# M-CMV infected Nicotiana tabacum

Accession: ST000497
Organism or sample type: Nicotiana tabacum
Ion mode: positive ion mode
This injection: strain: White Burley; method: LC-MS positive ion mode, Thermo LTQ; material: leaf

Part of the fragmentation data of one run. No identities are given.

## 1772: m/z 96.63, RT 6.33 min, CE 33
mass=95.79;height=100 mass=96.89;height=80

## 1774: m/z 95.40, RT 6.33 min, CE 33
mass=67.00;height=100

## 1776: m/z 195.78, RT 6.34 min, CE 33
mass=163.06;height=7 mass=163.87;height=100 mass=177.09;height=2 mass=178.05;height=2 mass=181.24;height=1 mass=181.86;height=4

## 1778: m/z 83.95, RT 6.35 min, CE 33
mass=83.83;height=100

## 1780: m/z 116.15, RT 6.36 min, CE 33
mass=55.88;height=2 mass=69.88;height=3 mass=83.87;height=100 mass=84.88;height=1 mass=86.96;height=1 mass=87.90;height=1
mass=96.92;height=5 mass=97.93;height=2 mass=99.02;height=1 mass=115.86;height=83

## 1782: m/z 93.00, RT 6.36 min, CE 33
mass=60.93;height=3 mass=73.95;height=1 mass=74.92;height=1 mass=80.73;height=2 mass=90.93;height=1 mass=92.96;height=100

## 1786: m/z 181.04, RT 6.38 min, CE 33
mass=131.94;height=3 mass=133.03;height=62 mass=134.06;height=100 mass=135.00;height=21 mass=145.02;height=1 mass=147.80;height=3
mass=148.90;height=25 mass=153.05;height=1 mass=161.02;height=3 mass=162.13;height=8 mass=163.09;height=32 mass=164.13;height=3
mass=166.18;height=1

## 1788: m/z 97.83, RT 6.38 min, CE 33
mass=54.94;height=1 mass=68.83;height=2 mass=97.89;height=100

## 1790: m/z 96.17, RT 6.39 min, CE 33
mass=94.93;height=79 mass=95.95;height=100

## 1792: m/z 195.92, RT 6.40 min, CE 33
mass=163.90;height=100 mass=181.77;height=4

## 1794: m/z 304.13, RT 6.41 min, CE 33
mass=111.05;height=2 mass=199.16;height=17 mass=271.14;height=2 mass=272.08;height=3 mass=285.05;height=1 mass=286.09;height=8
mass=286.81;height=100 mass=289.89;height=1

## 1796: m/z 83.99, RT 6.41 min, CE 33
mass=83.79;height=100

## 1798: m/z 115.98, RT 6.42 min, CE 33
mass=55.92;height=2 mass=69.89;height=2 mass=83.83;height=100 mass=86.85;height=2 mass=87.86;height=1 mass=96.89;height=5
mass=98.06;height=2 mass=99.00;height=1 mass=115.93;height=81

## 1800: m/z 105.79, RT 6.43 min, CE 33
mass=59.83;height=3 mass=73.00;height=2 mass=77.03;height=1 mass=86.84;height=4 mass=87.89;height=9 mass=88.91;height=8
mass=105.95;height=100

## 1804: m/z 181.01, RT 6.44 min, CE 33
mass=132.22;height=6 mass=132.99;height=63 mass=134.00;height=100 mass=135.03;height=27 mass=135.97;height=2 mass=144.83;height=1
mass=147.86;height=2 mass=148.98;height=15 mass=152.00;height=2 mass=153.11;height=1 mass=160.81;height=2 mass=162.24;height=13
mass=163.00;height=33 mass=163.98;height=4

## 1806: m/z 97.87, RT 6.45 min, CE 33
mass=68.90;height=2 mass=97.88;height=100

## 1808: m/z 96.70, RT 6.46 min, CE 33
mass=54.95;height=1 mass=68.88;height=1 mass=96.88;height=100

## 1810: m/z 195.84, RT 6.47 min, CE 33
mass=163.08;height=4 mass=163.87;height=100 mass=178.11;height=1 mass=181.85;height=3

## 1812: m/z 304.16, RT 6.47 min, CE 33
mass=110.97;height=1 mass=199.02;height=17 mass=272.01;height=2 mass=285.80;height=8 mass=286.84;height=100 mass=289.79;height=1

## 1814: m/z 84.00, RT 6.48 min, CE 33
mass=83.86;height=100

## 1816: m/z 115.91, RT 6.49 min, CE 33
mass=55.88;height=1 mass=69.97;height=1 mass=82.84;height=1 mass=83.79;height=100 mass=86.84;height=1 mass=88.02;height=2
mass=96.89;height=5 mass=97.93;height=2 mass=115.89;height=77

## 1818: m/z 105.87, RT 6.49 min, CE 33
mass=59.86;height=3 mass=72.94;height=4 mass=76.97;height=1 mass=86.88;height=3 mass=87.85;height=12 mass=88.89;height=11
mass=105.96;height=100

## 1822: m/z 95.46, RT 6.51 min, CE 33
mass=94.98;height=100 mass=95.94;height=77

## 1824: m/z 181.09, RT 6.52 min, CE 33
mass=131.91;height=3 mass=133.01;height=60 mass=134.01;height=100 mass=134.99;height=22 mass=136.07;height=1 mass=145.00;height=1
mass=147.81;height=1 mass=148.98;height=8 mass=152.03;height=1 mass=160.98;height=2 mass=161.92;height=6 mass=162.97;height=26
mass=164.09;height=3

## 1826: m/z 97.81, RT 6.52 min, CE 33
mass=68.88;height=2 mass=97.97;height=100

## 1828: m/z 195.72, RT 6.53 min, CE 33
mass=163.77;height=100 mass=177.08;height=1 mass=178.03;height=2 mass=181.69;height=5

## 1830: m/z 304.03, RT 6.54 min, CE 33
mass=110.97;height=2 mass=199.08;height=19 mass=270.94;height=2 mass=271.98;height=3 mass=285.26;height=2 mass=286.15;height=11
mass=286.77;height=100

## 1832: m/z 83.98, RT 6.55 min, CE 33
mass=83.80;height=100

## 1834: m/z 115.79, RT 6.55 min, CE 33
mass=55.99;height=2 mass=69.85;height=1 mass=83.88;height=100 mass=86.90;height=2 mass=87.85;height=1 mass=96.84;height=6
mass=97.93;height=2 mass=115.94;height=86

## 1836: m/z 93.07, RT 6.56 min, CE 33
mass=60.91;height=2 mass=74.20;height=2 mass=74.86;height=4 mass=93.03;height=100

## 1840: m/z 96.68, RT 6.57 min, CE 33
mass=68.88;height=1 mass=96.90;height=100

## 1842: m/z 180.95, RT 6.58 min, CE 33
mass=132.08;height=5 mass=132.98;height=62 mass=134.01;height=100 mass=135.01;height=20 mass=148.97;height=12 mass=152.27;height=1
mass=160.89;height=3 mass=161.92;height=7 mass=162.95;height=30 mass=164.01;height=3

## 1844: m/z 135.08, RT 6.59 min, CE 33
mass=72.89;height=1 mass=73.98;height=2 mass=87.87;height=2 mass=88.92;height=59 mass=90.77;height=1 mass=101.95;height=1
mass=102.98;height=1 mass=106.05;height=1 mass=106.98;height=8 mass=115.91;height=3 mass=116.89;height=6 mass=117.88;height=2
mass=118.94;height=1 mass=135.00;height=100

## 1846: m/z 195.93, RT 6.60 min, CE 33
mass=163.85;height=100 mass=176.96;height=1 mass=178.08;height=2 mass=181.68;height=5

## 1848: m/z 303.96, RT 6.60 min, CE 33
mass=110.94;height=2 mass=199.10;height=21 mass=270.82;height=1 mass=271.93;height=2 mass=285.36;height=3 mass=286.20;height=10
mass=286.83;height=100 mass=289.84;height=1

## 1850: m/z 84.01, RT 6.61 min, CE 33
mass=83.92;height=100

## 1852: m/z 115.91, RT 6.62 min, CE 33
mass=55.75;height=1 mass=69.92;height=1 mass=83.90;height=100 mass=86.97;height=2 mass=88.01;height=1 mass=96.81;height=5
mass=97.88;height=2 mass=116.04;height=80

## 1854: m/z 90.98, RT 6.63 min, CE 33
mass=89.92;height=100 mass=90.94;height=23

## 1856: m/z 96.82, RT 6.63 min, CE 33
mass=68.88;height=1 mass=96.79;height=100

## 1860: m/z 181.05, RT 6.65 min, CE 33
mass=132.14;height=4 mass=133.07;height=57 mass=134.03;height=100 mass=135.04;height=22 mass=136.10;height=1 mass=148.99;height=12
mass=152.13;height=1 mass=160.99;height=3 mass=162.10;height=6 mass=163.10;height=25 mass=164.11;height=4

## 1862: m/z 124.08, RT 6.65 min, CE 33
mass=56.88;height=2 mass=67.78;height=10 mass=79.04;height=2 mass=80.79;height=2 mass=94.85;height=6 mass=104.97;height=2
mass=106.18;height=9 mass=106.93;height=100 mass=123.97;height=92

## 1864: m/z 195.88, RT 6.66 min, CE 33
mass=163.27;height=9 mass=163.93;height=100 mass=177.13;height=2 mass=178.02;height=2 mass=178.91;height=1 mass=181.59;height=6

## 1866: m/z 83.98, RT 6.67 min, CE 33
mass=83.79;height=100

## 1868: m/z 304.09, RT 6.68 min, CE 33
mass=110.93;height=2 mass=198.50;height=2 mass=199.19;height=13 mass=285.25;height=2 mass=286.76;height=100

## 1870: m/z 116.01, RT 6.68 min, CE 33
mass=55.96;height=1 mass=69.82;height=2 mass=83.90;height=100 mass=86.92;height=2 mass=87.97;height=2 mass=96.83;height=9
mass=97.96;height=2 mass=98.99;height=1 mass=115.93;height=80

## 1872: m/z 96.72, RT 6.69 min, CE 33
mass=68.80;height=2 mass=97.02;height=100

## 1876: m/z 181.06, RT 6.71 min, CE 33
mass=132.14;height=4 mass=133.02;height=58 mass=133.92;height=100 mass=134.94;height=24 mass=136.02;height=1 mass=144.95;height=1
mass=148.93;height=16 mass=160.99;height=3 mass=161.90;height=6 mass=163.03;height=27 mass=163.99;height=3

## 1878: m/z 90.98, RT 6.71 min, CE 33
mass=71.89;height=2 mass=72.88;height=1 mass=90.88;height=100

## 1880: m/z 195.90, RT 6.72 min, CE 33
mass=163.04;height=6 mass=163.88;height=100 mass=177.08;height=2 mass=178.09;height=2 mass=181.75;height=4

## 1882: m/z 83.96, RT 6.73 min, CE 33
mass=82.97;height=1 mass=83.87;height=100

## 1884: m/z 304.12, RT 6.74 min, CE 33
mass=111.08;height=2 mass=198.95;height=18 mass=271.09;height=1 mass=272.16;height=2 mass=286.82;height=100

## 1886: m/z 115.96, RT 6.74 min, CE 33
mass=55.80;height=2 mass=69.98;height=1 mass=83.00;height=2 mass=83.85;height=100 mass=86.84;height=3 mass=87.98;height=2
mass=96.97;height=11 mass=97.93;height=3 mass=115.87;height=88

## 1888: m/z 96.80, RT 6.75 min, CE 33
mass=55.05;height=1 mass=68.90;height=1 mass=78.01;height=1 mass=78.97;height=1 mass=96.81;height=100

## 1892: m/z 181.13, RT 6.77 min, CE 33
mass=132.15;height=4 mass=133.07;height=62 mass=134.11;height=100 mass=135.06;height=31 mass=136.02;height=3 mass=147.93;height=1
mass=148.94;height=14 mass=152.06;height=1 mass=153.03;height=1 mass=160.98;height=3 mass=162.17;height=9 mass=163.07;height=24
mass=164.18;height=4

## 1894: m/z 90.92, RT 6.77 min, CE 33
mass=61.89;height=3 mass=90.90;height=100

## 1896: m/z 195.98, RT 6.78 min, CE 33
mass=163.17;height=13 mass=163.83;height=100 mass=177.07;height=2 mass=178.05;height=3 mass=179.07;height=2 mass=181.70;height=5

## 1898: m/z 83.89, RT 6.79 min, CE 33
mass=83.88;height=100

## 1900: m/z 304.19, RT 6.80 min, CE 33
mass=111.01;height=2 mass=199.13;height=18 mass=271.97;height=2 mass=286.22;height=23 mass=287.00;height=100

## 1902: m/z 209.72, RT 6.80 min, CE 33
mass=133.97;height=4 mass=135.03;height=3 mass=135.98;height=1 mass=163.06;height=3 mass=163.96;height=5 mass=177.85;height=100
mass=182.06;height=1 mass=191.13;height=4 mass=192.12;height=4 mass=192.93;height=8 mass=195.06;height=1 mass=195.76;height=6

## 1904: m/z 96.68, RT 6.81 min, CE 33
mass=54.98;height=1 mass=78.00;height=1 mass=78.90;height=1 mass=96.80;height=100

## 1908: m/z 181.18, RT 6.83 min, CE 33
mass=132.92;height=66 mass=133.96;height=100 mass=135.04;height=29 mass=136.00;height=2 mass=148.99;height=11 mass=152.03;height=2
mass=160.84;height=3 mass=162.12;height=8 mass=162.93;height=22 mass=164.05;height=4

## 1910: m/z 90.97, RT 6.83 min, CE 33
mass=89.96;height=100 mass=90.90;height=27

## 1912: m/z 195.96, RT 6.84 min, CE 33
mass=163.02;height=11 mass=163.96;height=100 mass=177.12;height=4 mass=178.06;height=5 mass=179.03;height=2 mass=181.65;height=5

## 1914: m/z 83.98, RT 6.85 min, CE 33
mass=75.01;height=1 mass=83.82;height=100

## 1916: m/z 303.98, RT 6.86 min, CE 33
mass=110.95;height=2 mass=199.07;height=17 mass=271.95;height=1 mass=285.26;height=4 mass=286.86;height=100

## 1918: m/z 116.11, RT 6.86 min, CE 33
mass=55.97;height=2 mass=68.83;height=1 mass=69.92;height=1 mass=72.89;height=1 mass=73.92;height=1 mass=83.85;height=100
mass=86.88;height=3 mass=87.93;height=2 mass=96.91;height=12 mass=97.80;height=3 mass=98.86;height=1 mass=115.96;height=77

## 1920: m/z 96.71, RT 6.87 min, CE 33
mass=68.90;height=1 mass=78.80;height=2 mass=96.87;height=100

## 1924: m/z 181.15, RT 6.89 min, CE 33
mass=132.19;height=5 mass=132.99;height=70 mass=133.97;height=100 mass=135.03;height=26 mass=136.01;height=2 mass=144.96;height=1
mass=148.91;height=7 mass=151.99;height=1 mass=160.96;height=2 mass=161.93;height=7 mass=163.04;height=26 mass=163.99;height=3

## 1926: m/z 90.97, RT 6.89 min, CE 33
mass=59.94;height=1 mass=61.03;height=1 mass=72.97;height=5 mass=73.99;height=2 mass=78.89;height=1 mass=90.79;height=100

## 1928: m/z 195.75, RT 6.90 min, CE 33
mass=134.09;height=2 mass=135.12;height=1 mass=148.91;height=2 mass=150.05;height=1 mass=151.00;height=1 mass=163.12;height=37
mass=163.88;height=100 mass=166.98;height=3 mass=177.08;height=11 mass=177.96;height=12 mass=179.04;height=4 mass=181.10;height=1
mass=181.86;height=5

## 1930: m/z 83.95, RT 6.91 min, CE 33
mass=83.89;height=100

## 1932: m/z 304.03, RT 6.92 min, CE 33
mass=110.97;height=1 mass=198.98;height=17 mass=285.18;height=2 mass=286.81;height=100

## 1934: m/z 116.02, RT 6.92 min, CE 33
mass=55.89;height=1 mass=69.94;height=1 mass=74.02;height=1 mass=83.83;height=100 mass=86.80;height=2 mass=87.97;height=2
mass=96.86;height=8 mass=97.95;height=2 mass=98.93;height=1 mass=115.96;height=77

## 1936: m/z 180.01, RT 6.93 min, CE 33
mass=119.99;height=1 mass=123.02;height=4 mass=132.03;height=18 mass=132.91;height=81 mass=134.00;height=71 mass=134.98;height=17
mass=136.98;height=2 mass=144.91;height=3 mass=146.98;height=10 mass=147.98;height=3 mass=150.97;height=10 mass=152.18;height=4
mass=160.36;height=2 mass=161.07;height=12 mass=162.11;height=32 mass=162.97;height=100 mass=164.98;height=2 mass=180.12;height=2
